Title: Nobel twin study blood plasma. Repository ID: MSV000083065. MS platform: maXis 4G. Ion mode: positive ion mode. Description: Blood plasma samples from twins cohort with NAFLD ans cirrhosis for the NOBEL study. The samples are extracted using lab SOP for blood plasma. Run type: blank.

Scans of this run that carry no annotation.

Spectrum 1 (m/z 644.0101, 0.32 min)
- MEDIUM (4-15%): 127.040,154.932,175.030,224.015,249.914,258.913,295.977,298.210,307.914,328.310,336.944,340.933,340.980,348.061,349.699,406.909,428.024,467.551,468.904,495.007,503.908,505.860,521.011,537.938,565.018,602.988,605.946
- VERY STRONG (above 50% of base peak): 644.015

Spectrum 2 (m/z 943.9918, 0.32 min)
- MEDIUM (4-15%): 132.991,167.065,175.123,235.029,303.813,334.943,365.089,385.929,398.046,408.758,436.719,487.818,604.355,607.835,640.753,644.011,645.156,659.958,668.777,674.756,695.272,740.323,758.848,786.692,810.743,902.005,912.862
- VERY STRONG (above 50% of base peak): 943.997

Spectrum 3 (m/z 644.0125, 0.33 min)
- MEDIUM (4-15%): 142.975,175.066,229.051,246.875,273.024,276.970,301.164,303.080,335.211,336.884,337.205,342.953,403.028,414.995,436.793,462.165,475.382,478.798,509.390,536.959,544.842,551.513,556.386,560.025,560.100,574.905
- STRONG (15-50%): 539.930
- VERY STRONG (above 50% of base peak): 644.007

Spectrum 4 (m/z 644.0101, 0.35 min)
- MEDIUM (4-15%): 164.915,264.834,290.324,298.103,300.137,307.185,333.854,346.003,346.941,352.960,373.138,385.103,449.906,472.784,482.876,491.722,510.369,511.757,512.922,529.106,545.944,547.396,551.779,582.960,583.157,589.055,636.481
- VERY STRONG (above 50% of base peak): 644.013

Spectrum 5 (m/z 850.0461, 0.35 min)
- MEDIUM (4-15%): 196.136,212.912,248.915,262.838,264.923,309.138,310.910,317.940,439.996,471.965,543.956,543.997,552.020,563.959,569.078,594.896,608.718,639.674,656.323,672.488,783.656,808.993,809.999,850.039
- STRONG (15-50%): 165.945,319.933,675.977
- VERY STRONG (above 50% of base peak): 808.004

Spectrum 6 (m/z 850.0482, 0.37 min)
- MEDIUM (4-15%): 155.977,161.032,215.066,236.963,245.931,268.904,279.961,290.924,339.235,348.843,352.886,361.944,391.935,432.928,432.962,436.954,452.920,493.975,524.403,538.824,675.962,695.008,718.776,733.035,808.990,850.055
- STRONG (15-50%): 175.990
- VERY STRONG (above 50% of base peak): 808.001

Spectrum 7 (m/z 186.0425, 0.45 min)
- MEDIUM (4-15%): 82.027,97.965,109.066,115.958,116.951,132.967,141.963,143.966,145.034,145.951,153.124,161.970,163.968,165.009,167.963,169.088,181.018,186.040
- STRONG (15-50%): 102.972,114.957,116.972,125.987,144.000,159.968,162.007,163.022,181.038
- VERY STRONG (above 50% of base peak): 84.959

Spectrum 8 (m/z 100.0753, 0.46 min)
- STRONG (15-50%): 83.086
- VERY STRONG (above 50% of base peak): 100.075

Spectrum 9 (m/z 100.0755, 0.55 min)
- MEDIUM (4-15%): 83.086
- VERY STRONG (above 50% of base peak): 100.077

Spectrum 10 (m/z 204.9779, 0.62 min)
- MEDIUM (4-15%): 85.023,100.980,110.152,116.960,136.952,139.998,142.975,144.996,145.960,152.973,158.975,160.033,161.007,161.033,163.029,170.009,178.983,179.002,180.970,204.978
- STRONG (15-50%): 119.976,146.965,146.994,181.959,182.122
- VERY STRONG (above 50% of base peak): 84.960,118.943

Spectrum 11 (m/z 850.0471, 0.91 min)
- MEDIUM (4-15%): 83.022,114.082,141.068,155.062,205.961,227.930,231.065,247.932,256.962,280.822,319.927,341.922,342.893,440.937,471.936,498.980,543.953,552.011,559.023,563.980,583.336,583.961,604.480,657.274,708.445,727.809,809.003
- VERY STRONG (above 50% of base peak): 808.003

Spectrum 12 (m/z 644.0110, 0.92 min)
- MEDIUM (4-15%): 148.907,167.041,175.915,230.949,272.927,288.872,288.963,297.015,313.206,326.806,326.892,329.870,383.211,407.190,420.879,433.887,468.962,477.315,496.522,530.846,563.741,571.004,599.182
- STRONG (15-50%): 268.992,458.542,519.334,552.229
- VERY STRONG (above 50% of base peak): 644.010

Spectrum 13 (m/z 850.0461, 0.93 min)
- MEDIUM (4-15%): 165.943,177.986,185.947,200.009,217.967,227.909,227.929,232.924,240.959,248.915,276.963,279.139,317.942,357.952,394.164,416.860,431.945,438.341,489.087,517.695,540.828,551.302,673.345,675.973,808.996,850.044
- STRONG (15-50%): 231.065
- VERY STRONG (above 50% of base peak): 808.002

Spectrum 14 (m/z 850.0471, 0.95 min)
- MEDIUM (4-15%): 207.000,245.941,255.993,256.966,293.822,296.925,298.973,304.930,320.914,328.969,329.807,333.951,345.968,465.954,470.979,507.162,527.781,543.974,563.965,607.842,675.973,684.034,711.930,727.825,741.977,749.193,808.999
- VERY STRONG (above 50% of base peak): 808.005

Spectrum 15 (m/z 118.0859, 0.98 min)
- MEDIUM (4-15%): 76.074
- VERY STRONG (above 50% of base peak): 118.088

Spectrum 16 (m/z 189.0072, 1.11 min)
- MEDIUM (4-15%): 87.066,98.975,104.997,113.061,125.984,143.993,144.052,153.956,155.105,159.074,159.969,162.966,170.968,180.929,186.996
- STRONG (15-50%): 88.952,128.988,131.104,141.958,155.080,163.026,165.060,171.991
- VERY STRONG (above 50% of base peak): 84.960

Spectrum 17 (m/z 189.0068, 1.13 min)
- MEDIUM (4-15%): 85.967,87.957,88.952,97.968,113.058,119.003,119.966,120.981,135.967,141.960,142.087,143.002,143.995,145.014,146.997,150.093,151.986,161.005,162.966,165.106,166.981,169.981,171.096,179.025,181.039
- STRONG (15-50%): 113.963,160.972
- VERY STRONG (above 50% of base peak): 84.959

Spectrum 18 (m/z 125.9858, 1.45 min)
- MEDIUM (4-15%): 80.996,85.016,88.021,88.932
- STRONG (15-50%): 110.033,111.993
- VERY STRONG (above 50% of base peak): 84.959

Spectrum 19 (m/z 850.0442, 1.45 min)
- MEDIUM (4-15%): 246.923,248.911,252.992,260.924,301.934,312.169,349.933,406.860,449.965,454.727,544.948,568.328,636.825,641.841,657.142,662.699,666.659,675.977,677.996,686.782,686.991,695.975,703.118,715.809,752.874
- STRONG (15-50%): 809.002,850.046
- VERY STRONG (above 50% of base peak): 808.002

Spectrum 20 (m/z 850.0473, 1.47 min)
- MEDIUM (4-15%): 230.925,245.938,298.921,302.946,315.738,358.793,379.948,407.844,419.111,420.825,431.941,471.961,494.977,538.768,543.956,636.263,648.218,675.971,677.960,686.042,717.778,807.915
- STRONG (15-50%): 80.949,83.020,366.979,573.009,809.009
- VERY STRONG (above 50% of base peak): 808.003

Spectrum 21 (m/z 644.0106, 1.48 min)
- MEDIUM (4-15%): 80.946,213.899,236.929,258.803,280.855,297.991,306.856,339.787,352.998,356.060,378.815,387.160,404.483,467.898,492.983,507.982,514.864,518.380,519.129,528.022,547.020,555.034,559.794,564.866,594.514,606.476,630.995
- VERY STRONG (above 50% of base peak): 644.016

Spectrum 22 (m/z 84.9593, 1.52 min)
- MEDIUM (4-15%): 84.994
- STRONG (15-50%): 84.046
- VERY STRONG (above 50% of base peak): 84.960

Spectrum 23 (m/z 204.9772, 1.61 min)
- MEDIUM (4-15%): 83.045,88.949,91.944,100.972,100.994,113.966,116.984,120.000,136.929,149.018,154.963,161.800,163.003,163.028,166.997,181.016,181.040,186.019,187.096
- STRONG (15-50%): 102.968,118.941,119.003,169.085
- VERY STRONG (above 50% of base peak): 84.961

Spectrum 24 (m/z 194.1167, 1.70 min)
- MEDIUM (4-15%): 97.098,97.990,100.991,106.991,110.076,118.918,125.966,128.924,129.980,131.954,133.925,135.045,136.050,137.059,138.041,146.974,146.994,149.037,150.999,168.022,170.986,174.956,179.996
- STRONG (15-50%): 138.066,148.981,165.004,191.134
- VERY STRONG (above 50% of base peak): 194.119

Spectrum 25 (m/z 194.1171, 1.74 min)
- MEDIUM (4-15%): 87.043,95.048,98.994,100.990,106.995,108.986,109.064,116.973,133.123,145.099,148.989,150.064,151.954,159.023,164.034,164.057,164.977,165.001,170.948,183.020,188.923
- STRONG (15-50%): 84.960,135.045,174.990
- VERY STRONG (above 50% of base peak): 194.119

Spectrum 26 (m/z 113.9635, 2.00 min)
- MEDIUM (4-15%): 85.064,97.991,100.944
- STRONG (15-50%): 90.948
- VERY STRONG (above 50% of base peak): 113.964

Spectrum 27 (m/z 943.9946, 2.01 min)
- MEDIUM (4-15%): 168.065,175.030,202.179,345.072,363.060,400.977,423.176,443.118,453.911,455.047,486.903,563.931,606.961,615.744,636.655,684.918,719.827,727.722,732.063,752.737,758.875,774.079,790.052,801.382,818.378,848.844
- STRONG (15-50%): 80.948
- VERY STRONG (above 50% of base peak): 943.996

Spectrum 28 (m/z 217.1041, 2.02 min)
- MEDIUM (4-15%): 106.986,158.975,159.913,159.967,177.011,177.033,211.013
- STRONG (15-50%): 157.046,173.113,193.002
- VERY STRONG (above 50% of base peak): 217.103

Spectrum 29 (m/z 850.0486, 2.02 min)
- MEDIUM (4-15%): 83.029,196.987,233.823,246.920,249.122,357.905,373.795,437.889,451.947,488.297,488.587,530.907,579.979,660.654,665.873,727.761,733.770,766.580,809.012,850.052
- STRONG (15-50%): 245.929,276.964,377.947,412.867,554.754,633.042,675.984
- VERY STRONG (above 50% of base peak): 808.007

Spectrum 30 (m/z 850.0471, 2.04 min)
- MEDIUM (4-15%): 183.959,193.044,229.918,245.934,248.920,254.930,341.221,341.905,351.795,362.984,378.763,417.319,476.896,493.000,521.453,565.466,605.000,606.396,659.366,660.945,667.076,676.006,696.969,753.936,810.005
- STRONG (15-50%): 331.221,808.988
- VERY STRONG (above 50% of base peak): 808.000
